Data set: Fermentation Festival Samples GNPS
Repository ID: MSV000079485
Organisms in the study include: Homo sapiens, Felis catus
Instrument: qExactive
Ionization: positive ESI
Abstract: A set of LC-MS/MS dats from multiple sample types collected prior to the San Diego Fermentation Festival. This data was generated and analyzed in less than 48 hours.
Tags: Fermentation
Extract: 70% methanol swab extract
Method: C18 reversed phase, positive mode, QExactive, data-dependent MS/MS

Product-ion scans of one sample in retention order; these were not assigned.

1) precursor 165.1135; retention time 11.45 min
m/z | I
--- | ---
107.061 | 10
111.092 | 12
119.086 | 7
121.076 | 5
122.023 | 6
122.071 | 18
123.067 | 11
123.092 | 12
124.087 | 50
125.095 | 10
137.096 | 5
138.103 | 7
148.087 | 39
165.113 | 100

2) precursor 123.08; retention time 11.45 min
m/z | I
--- | ---
123.066 | 13
123.080 | 100
123.092 | 93
123.117 | 16

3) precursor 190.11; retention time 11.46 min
m/z | I
--- | ---
108.056 | 12
110.072 | 12
111.079 | 13
122.071 | 18
148.087 | 20
148.996 | 25
149.023 | 69
149.082 | 55
150.090 | 36
163.098 | 13
167.006 | 53
173.082 | 29
177.002 | 11
190.108 | 100

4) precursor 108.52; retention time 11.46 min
m/z | I
--- | ---
107.048 | 2
108.056 | 28
108.081 | 100

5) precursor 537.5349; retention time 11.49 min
m/z | I
--- | ---
281.295 | 24
282.279 | 100
299.305 | 13
300.062 | 2

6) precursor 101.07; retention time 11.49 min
m/z | I
--- | ---
101.035 | 28
101.071 | 100
101.108 | 14
101.115 | 2

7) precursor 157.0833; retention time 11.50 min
m/z | I
--- | ---
115.087 | 7
115.964 | 93
116.071 | 2
133.974 | 14
139.069 | 6
157.084 | 100

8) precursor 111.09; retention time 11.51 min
m/z | I
--- | ---
111.056 | 3
111.067 | 5
111.092 | 100

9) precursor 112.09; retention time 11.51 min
m/z | I
--- | ---
100.957 | 7
104.952 | 2
112.087 | 100

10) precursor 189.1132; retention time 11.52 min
m/z | I
--- | ---
107.061 | 47
148.087 | 64
172.087 | 2
189.113 | 100

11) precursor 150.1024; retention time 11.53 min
m/z | I
--- | ---
107.073 | 1
109.076 | 14
110.060 | 1
110.084 | 13
123.091 | 2
133.076 | 11
150.102 | 100

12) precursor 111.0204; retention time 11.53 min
m/z | I
--- | ---
102.957 | 100
106.015 | 12

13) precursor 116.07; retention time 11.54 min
m/z | I
--- | ---
110.959 | 2
116.071 | 100

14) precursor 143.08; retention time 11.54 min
m/z | I
--- | ---
100.957 | 9
101.071 | 100
104.952 | 2
113.964 | 4
114.966 | 6
116.952 | 8
117.960 | 5
118.967 | 53
119.968 | 7
119.975 | 6
120.965 | 2
127.968 | 6
134.962 | 3
143.081 | 8

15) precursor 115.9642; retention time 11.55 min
m/z | I
--- | ---
115.964 | 100
116.071 | 81
116.107 | 4
116.144 | 11

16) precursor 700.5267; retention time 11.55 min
m/z | I
--- | ---
107.086 | 7
109.101 | 28
121.101 | 22
123.117 | 13
133.101 | 8
135.117 | 26
137.132 | 5
266.284 | 22
279.267 | 6
311.256 | 24
325.273 | 28
337.273 | 100
339.288 | 38
364.258 | 26

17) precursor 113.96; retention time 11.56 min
m/z | I
--- | ---
100.006 | 19
108.959 | 2
113.964 | 100

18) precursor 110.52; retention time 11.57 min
m/z | I
--- | ---
110.071 | 100

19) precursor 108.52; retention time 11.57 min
m/z | I
--- | ---
108.081 | 100

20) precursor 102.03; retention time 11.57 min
m/z | I
--- | ---
100.006 | 100

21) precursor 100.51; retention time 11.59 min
m/z | I
--- | ---
100.076 | 100
100.113 | 8
100.511 | 2
100.957 | 13

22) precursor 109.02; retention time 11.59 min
m/z | I
--- | ---
109.065 | 23
109.076 | 100
109.084 | 16
109.101 | 75

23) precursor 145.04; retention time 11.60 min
m/z | I
--- | ---
103.956 | 11
104.009 | 5
121.966 | 74
122.019 | 100

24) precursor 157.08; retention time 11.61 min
m/z | I
--- | ---
113.964 | 5
115.964 | 100
116.972 | 2
126.955 | 6
133.951 | 3
133.976 | 16
144.966 | 3
157.084 | 23

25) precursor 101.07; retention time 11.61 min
m/z | I
--- | ---
100.957 | 11
101.061 | 26
101.071 | 100
101.079 | 45
101.116 | 3

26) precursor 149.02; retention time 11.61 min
m/z | I
--- | ---
105.033 | 10
105.039 | 1
107.951 | 8
111.044 | 2
113.964 | 2
121.028 | 16
121.101 | 1
121.966 | 2
125.961 | 5
130.966 | 16
131.049 | 4
132.964 | 1
141.970 | 3
149.023 | 100

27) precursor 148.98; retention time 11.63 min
m/z | I
--- | ---
105.034 | 34
107.951 | 43
111.044 | 2
113.964 | 4
121.028 | 42
121.039 | 6
121.101 | 6
121.966 | 6
125.961 | 24
130.966 | 84
131.049 | 14
132.964 | 2
141.969 | 2
148.977 | 100

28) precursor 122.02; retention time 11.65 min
m/z | I
--- | ---
104.009 | 5
116.966 | 74
122.019 | 100

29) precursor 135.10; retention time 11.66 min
m/z | I
--- | ---
103.951 | 6
107.049 | 35
107.086 | 100

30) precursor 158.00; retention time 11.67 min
m/z | I
--- | ---
102.092 | 4
106.992 | 85
111.969 | 15
125.003 | 100
139.963 | 2
139.982 | 3
158.003 | 5

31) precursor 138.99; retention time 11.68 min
m/z | I
--- | ---
113.964 | 27
115.970 | 100
116.972 | 24
121.029 | 15
121.040 | 3
121.101 | 4
131.974 | 6

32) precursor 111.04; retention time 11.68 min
m/z | I
--- | ---
102.957 | 100

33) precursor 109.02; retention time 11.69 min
m/z | I
--- | ---
109.065 | 40
109.076 | 34
109.084 | 15
109.101 | 100

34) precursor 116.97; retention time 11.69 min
m/z | I
--- | ---
113.964 | 28
115.055 | 2
116.966 | 100

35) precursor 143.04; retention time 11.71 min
m/z | I
--- | ---
101.071 | 3
101.950 | 2
102.013 | 15
113.964 | 8
114.966 | 13
116.966 | 2
117.966 | 5
118.969 | 3
119.962 | 3
120.024 | 100
125.096 | 4
132.976 | 4
140.983 | 2

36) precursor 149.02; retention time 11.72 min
m/z | I
--- | ---
105.034 | 15
107.951 | 23
111.044 | 1
115.970 | 3
121.029 | 15
125.961 | 14
130.966 | 46
131.049 | 4
138.986 | 2
149.023 | 100

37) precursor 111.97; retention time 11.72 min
m/z | I
--- | ---
111.969 | 100
112.040 | 25
112.051 | 12
112.076 | 7

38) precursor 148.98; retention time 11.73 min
m/z | I
--- | ---
105.034 | 26
107.086 | 2
107.951 | 41
111.044 | 3
112.956 | 3
115.970 | 7
121.029 | 23
121.101 | 2
121.966 | 2
125.961 | 24
130.966 | 77
131.049 | 10
138.986 | 4
148.977 | 100

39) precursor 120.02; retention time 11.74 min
m/z | I
--- | ---
102.013 | 16
102.092 | 5
113.963 | 4
114.971 | 76
120.024 | 100

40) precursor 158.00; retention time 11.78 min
m/z | I
--- | ---
102.092 | 3
106.992 | 84
111.969 | 22
125.003 | 100
129.979 | 5
139.963 | 2
139.982 | 3
141.978 | 2
158.004 | 5

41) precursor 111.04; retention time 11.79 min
m/z | I
--- | ---
107.522 | 99
108.147 | 99
109.486 | 100

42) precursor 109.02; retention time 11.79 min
m/z | I
--- | ---
107.086 | 100

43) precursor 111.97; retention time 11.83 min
m/z | I
--- | ---
106.963 | 5
111.969 | 100

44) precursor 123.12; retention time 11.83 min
m/z | I
--- | ---
100.024 | 6
105.034 | 8
115.970 | 5
116.967 | 36
117.966 | 91
123.117 | 100

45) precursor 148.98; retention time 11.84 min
m/z | I
--- | ---
105.034 | 34
107.086 | 3
107.951 | 37
111.044 | 3
112.956 | 3
115.970 | 8
121.028 | 32
121.101 | 3
125.961 | 25
130.966 | 80
131.049 | 10
138.986 | 4
148.977 | 100

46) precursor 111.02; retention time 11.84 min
m/z | I
--- | ---
111.044 | 60
111.081 | 100
111.092 | 23

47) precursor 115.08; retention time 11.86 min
m/z | I
--- | ---
114.972 | 53
115.076 | 33
115.095 | 100
115.123 | 4

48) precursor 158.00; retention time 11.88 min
m/z | I
--- | ---
102.092 | 3
106.992 | 79
111.969 | 19
125.003 | 100
129.978 | 4
158.004 | 5

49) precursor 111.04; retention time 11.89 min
m/z | I
--- | ---
111.044 | 57
111.081 | 100

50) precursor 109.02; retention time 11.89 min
m/z | I
--- | ---
109.065 | 53
109.076 | 15
109.085 | 13
109.101 | 100

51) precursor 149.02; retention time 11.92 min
m/z | I
--- | ---
103.054 | 2
105.034 | 19
107.086 | 1
107.951 | 17
111.044 | 1
115.970 | 5
121.028 | 15
121.102 | 1
125.961 | 9
130.966 | 32
131.049 | 7
138.986 | 2
149.023 | 100

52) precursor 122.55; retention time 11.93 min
m/z | I
--- | ---
104.009 | 2
105.034 | 6
116.966 | 100
117.966 | 37

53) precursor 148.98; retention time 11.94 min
m/z | I
--- | ---
105.034 | 51
107.086 | 2
107.951 | 44
111.044 | 5
115.970 | 15
121.029 | 41
121.101 | 2
125.961 | 28
130.966 | 76
131.049 | 17
138.986 | 10
148.977 | 100

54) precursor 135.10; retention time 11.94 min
m/z | I
--- | ---
105.070 | 11
107.049 | 52
107.086 | 100
116.966 | 12

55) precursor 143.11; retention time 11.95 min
m/z | I
--- | ---
102.013 | 17
107.086 | 3
113.964 | 24
114.966 | 48
116.966 | 14
117.966 | 16
118.962 | 9
119.962 | 4
120.024 | 100
125.096 | 8
131.974 | 2
132.976 | 12
140.982 | 5
143.107 | 9

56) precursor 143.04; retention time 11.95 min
m/z | I
--- | ---
101.951 | 2
102.013 | 15
107.086 | 3
113.964 | 21
114.966 | 34
116.966 | 9
117.966 | 14
118.963 | 6
120.024 | 100
125.059 | 3
125.096 | 8
132.976 | 10
140.983 | 4

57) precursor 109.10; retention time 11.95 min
m/z | I
--- | ---
107.049 | 4
109.101 | 100

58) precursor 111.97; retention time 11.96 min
m/z | I
--- | ---
106.963 | 7
111.969 | 100

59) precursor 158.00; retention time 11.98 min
m/z | I
--- | ---
102.092 | 3
106.992 | 79
111.969 | 29
113.964 | 3
125.003 | 100
129.979 | 6
139.963 | 3
158.003 | 4

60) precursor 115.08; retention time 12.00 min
m/z | I
--- | ---
114.972 | 45
115.039 | 3
115.076 | 24
115.095 | 100
115.123 | 3
